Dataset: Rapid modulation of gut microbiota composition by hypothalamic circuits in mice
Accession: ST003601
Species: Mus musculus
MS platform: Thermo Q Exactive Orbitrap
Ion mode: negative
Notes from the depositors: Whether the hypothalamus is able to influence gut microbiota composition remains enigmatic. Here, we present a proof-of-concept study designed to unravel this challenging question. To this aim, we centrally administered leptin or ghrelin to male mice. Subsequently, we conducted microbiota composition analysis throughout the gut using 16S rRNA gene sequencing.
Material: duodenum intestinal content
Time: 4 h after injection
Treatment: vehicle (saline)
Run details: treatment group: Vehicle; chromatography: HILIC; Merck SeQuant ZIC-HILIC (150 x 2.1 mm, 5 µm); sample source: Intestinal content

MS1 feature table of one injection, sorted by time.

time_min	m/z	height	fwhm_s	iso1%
21.56	135.922	5.1e4	39	-
21.56	316.948	4.0e4	35	-
21.62	164.958	5.7e4	51	-
21.62	154.063	5.4e4	100	-
21.62	172.942	3.9e4	93	-
21.62	192.034	3.6e4	61	-
21.67	188.950	7.2e4	48	-
21.67	91.030	7.2e4	38	-
21.67	91.991	6.9e4	26	-
21.67	90.990	6.4e4	26	-
21.67	112.989	6.2e4	13	-
21.67	116.908	4.8e4	55	-
21.67	139.005	4.3e4	35	-
21.67	346.056	3.4e4	51	-
21.72	90.981	4.5e5	23	-
21.72	236.954	4.3e4	32	-
21.72	208.083	3.6e4	48	-
21.72	292.896	2.7e4	42	-
21.78	82.947	6.5e4	48	-
21.78	246.988	4.3e4	74	-
21.78	127.941	3.6e4	16	-
21.78	248.078	3.4e4	13	-
21.78	129.032	3.2e4	58	-
21.83	91.022	7.7e4	58	-
21.83	159.067	6.0e4	29	-
21.83	327.095	3.4e4	19	-
21.88	68.996	3.5e5	58	-
21.88	146.973	5.7e4	19	-
21.88	181.038	4.9e4	52	-
21.88	91.097	4.5e4	16	-
21.88	316.921	3.8e4	26	-
21.88	144.047	3.7e4	35	-
21.88	118.024	3.5e4	55	-
21.94	91.020	9.3e4	96	-
21.94	343.894	4.2e4	68	-
21.99	228.999	1.8e5	93	-
21.99	88.989	5.7e4	80	-
21.99	90.912	4.2e4	13	-
22.04	91.027	4.4e5	29	-
22.04	92.035	9.5e4	649	-
